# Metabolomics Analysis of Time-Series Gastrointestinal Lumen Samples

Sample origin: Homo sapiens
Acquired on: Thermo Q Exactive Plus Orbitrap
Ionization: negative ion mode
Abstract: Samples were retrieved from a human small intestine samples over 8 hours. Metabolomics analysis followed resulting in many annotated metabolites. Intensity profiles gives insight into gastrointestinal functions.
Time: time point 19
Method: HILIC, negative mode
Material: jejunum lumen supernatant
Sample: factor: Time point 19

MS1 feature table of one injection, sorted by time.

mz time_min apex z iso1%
321.082 8.47 2.2e5 1 13
140.984 8.48 7.5e4 - -
274.140 8.48 5.8e4 - -
61.987 8.48 2.2e5 - -
271.090 8.48 7.4e4 1 13
203.103 8.49 5.3e5 1 9
309.108 8.49 7.2e4 1 16
304.150 8.49 2.0e5 1 12
140.984 8.50 7.2e4 - -
115.919 8.50 1.5e5 - -
116.927 8.51 4.2e5 - -
218.962 8.51 1.2e5 - -
208.933 8.51 4.4e5 - -
210.930 8.51 1.9e5 - -
102.955 8.52 4.1e5 - -
61.987 8.52 2.4e5 - -
140.985 8.52 8.2e4 - -
299.918 8.53 1.0e5 - -
132.866 8.53 3.3e5 - -
87.007 8.53 6.7e4 - -
365.146 8.54 7.9e4 - -
146.937 8.54 6.7e4 - -
75.007 8.55 1.0e5 - -
116.927 8.55 3.8e5 - -
244.129 8.56 1.7e5 1 11
418.111 8.56 1.6e5 1 15
119.945 8.56 7.0e4 - -
428.140 8.56 6.5e4 1 21
377.084 8.56 2.0e5 1 13
387.113 8.56 1.5e5 1 15
104.952 8.56 1.3e5 - -
140.985 8.56 7.6e4 - -
119.945 8.57 6.6e4 - -
101.023 8.57 9.8e4 - -
123.081 8.58 1.4e5 - -
253.080 8.58 6.7e4 1 11
239.076 8.58 6.7e4 1 11
231.098 8.58 1.3e5 1 9
123.081 8.58 1.2e5 - -
102.955 8.59 4.3e5 - -
116.927 8.59 3.7e5 - -
275.053 8.59 3.3e5 1 11
87.007 8.59 6.5e4 - -
94.923 8.60 1.1e5 - -
189.087 8.61 1.9e5 - -
116.927 8.61 3.7e5 - -
140.985 8.62 7.8e4 - -
87.007 8.62 5.9e4 - -
248.960 8.63 3.1e5 - -
94.923 8.63 1.3e5 - -
92.926 8.63 2.0e5 - -
61.987 8.63 2.2e5 - -
119.945 8.63 8.6e4 - -
87.007 8.63 6.4e4 - -
316.947 8.64 2.1e5 1 6
104.952 8.64 1.6e5 - -
238.931 8.64 9.9e4 - -
384.934 8.64 8.8e4 - -
190.927 8.64 9.5e4 - -
306.918 8.65 9.1e4 - -
242.943 8.65 5.8e4 - -
180.972 8.65 1.5e5 - -
140.985 8.65 7.9e4 - -
61.987 8.66 2.1e5 - -
104.952 8.66 1.5e5 - -
387.113 8.68 1.1e5 1 15
232.025 8.68 2.1e5 1 7
377.084 8.68 2.9e5 1 13
221.996 8.68 6.4e4 - -
164.037 8.69 5.7e5 1 6
100.932 8.70 2.3e5 - -
172.087 8.70 1.3e5 1 5
230.114 8.70 3.1e5 1 10
213.048 8.70 2.9e5 1 5
302.100 8.70 1.5e5 1 13
203.019 8.70 1.1e5 - -
65.013 8.70 1.1e5 - -
132.059 8.71 1.5e5 - -
217.073 8.71 7.9e4 - -
313.112 8.71 6.9e4 - -
331.994 8.72 6.7e4 1 12
318.143 8.73 5.1e5 1 10
131.075 8.73 4.8e5 - -
337.026 8.73 3.2e5 1 16
132.081 8.73 2.2e5 1 6
301.193 8.73 1.9e5 1 13
127.050 8.73 1.8e5 - -
130.069 8.73 9.6e4 - -
543.277 8.73 7.9e4 1 25
128.034 8.73 7.8e4 - -
133.065 8.73 7.8e4 - -
285.989 8.73 7.4e4 - -
291.020 8.73 3.1e5 1 14
391.162 8.73 2.1e5 - -
322.168 8.73 1.9e5 - -
496.257 8.73 1.1e5 1 21
381.133 8.73 9.8e4 - -
296.161 8.73 7.3e4 - -
491.225 8.73 7.1e4 1 21
147.028 8.73 6.1e4 - -
201.087 8.73 1.2e5 - -
186.069 8.73 7.0e4 - -
100.932 8.74 2.4e5 - -
273.994 8.74 7.3e4 - -
135.048 8.74 6.7e4 - -
442.120 8.74 6.2e4 1 13
492.208 8.74 1.1e5 - -
301.130 8.74 7.1e4 - -
260.124 8.75 4.9e5 1 13
208.051 8.75 4.4e5 - -
132.866 8.75 3.1e5 - -
193.034 8.75 2.1e5 - -
324.057 8.75 1.7e5 1 11
210.048 8.75 1.5e5 - -
386.131 8.75 7.8e4 - -
459.149 8.75 6.1e4 - -
286.067 8.75 1.9e5 1 9
235.070 8.75 9.7e4 - -
395.156 8.75 6.0e4 1 24
354.055 8.75 8.7e4 - -
172.957 8.76 1.2e5 - -
102.955 8.76 6.7e4 - -
345.177 8.77 1.9e5 1 13
108.056 8.77 7.4e4 - -
75.029 8.78 3.3e5 - -
61.987 8.78 1.8e5 - -
277.117 8.78 1.1e5 - -
348.123 8.78 9.4e4 - -
280.136 8.78 5.5e5 1 9
275.105 8.78 1.5e5 - -
279.129 8.78 6.6e4 - -
116.927 8.79 3.7e5 - -
75.029 8.79 5.3e5 1 4
244.962 8.79 1.9e5 1 13
223.100 8.79 1.2e5 - -
74.023 8.79 1.1e5 - -
73.014 8.79 8.1e4 - -
231.059 8.79 6.9e4 - -
108.056 8.80 4.3e5 - -
106.046 8.80 4.3e5 - -
305.084 8.80 2.7e5 1 9
236.090 8.80 1.5e5 - -
248.981 8.80 1.1e5 1 19
367.140 8.80 1.1e5 - -
161.992 8.80 7.9e4 - -
435.127 8.80 7.2e4 - -
108.050 8.80 5.8e4 - -
253.130 8.81 1.6e5 1 16
302.065 8.81 8.4e4 - -
124.039 8.81 6.0e4 - -
165.011 8.81 5.0e5 1 4
281.018 8.81 3.0e5 - -
490.196 8.81 2.5e5 1 17
319.130 8.81 2.2e5 1 10
247.046 8.81 6.6e4 - -
287.135 8.81 6.4e4 - -
295.055 8.81 6.2e4 - -
418.111 8.82 3.5e5 1 14
132.866 8.82 3.2e5 - -
449.169 8.82 2.6e5 1 17
192.030 8.82 1.8e5 - -
516.230 8.82 8.8e4 1 25
373.071 8.82 8.6e4 - -
129.018 8.82 6.0e4 - -
172.021 8.83 1.3e5 - -
290.135 8.83 1.0e5 1 12
134.063 8.83 2.2e5 - -
243.028 8.83 1.1e5 - -
311.016 8.83 8.6e4 - -
131.045 8.83 7.7e4 - -
267.145 8.83 7.4e4 1 17
61.987 8.84 1.9e5 - -
377.084 8.84 4.5e5 1 13
116.927 8.84 3.8e5 - -
208.933 8.84 2.4e5 - -
264.108 8.84 1.5e5 - -
387.113 8.84 1.4e5 1 14
172.957 8.84 1.3e5 - -
102.955 8.84 1.0e5 - -
210.930 8.84 9.4e4 - -
261.089 8.84 7.8e4 1 15
133.057 8.84 6.1e4 - -
115.047 8.84 6.0e4 - -
202.051 8.85 2.1e5 1 7
192.022 8.85 8.1e4 - -
199.032 8.85 7.2e4 - -
148.057 8.86 1.8e5 - -
274.992 8.86 9.8e4 - -
209.035 8.86 7.4e4 - -
308.131 8.86 7.2e4 - -
279.107 8.86 7.0e4 - -
241.046 8.86 6.7e4 - -
116.031 8.86 6.1e4 - -
303.100 8.86 5.8e4 - -
229.004 8.86 5.8e4 - -
188.940 8.87 1.2e5 - -
306.118 8.87 1.2e5 - -
219.064 8.87 1.1e5 - -
157.930 8.88 7.7e4 - -
345.112 8.88 4.2e5 1 15
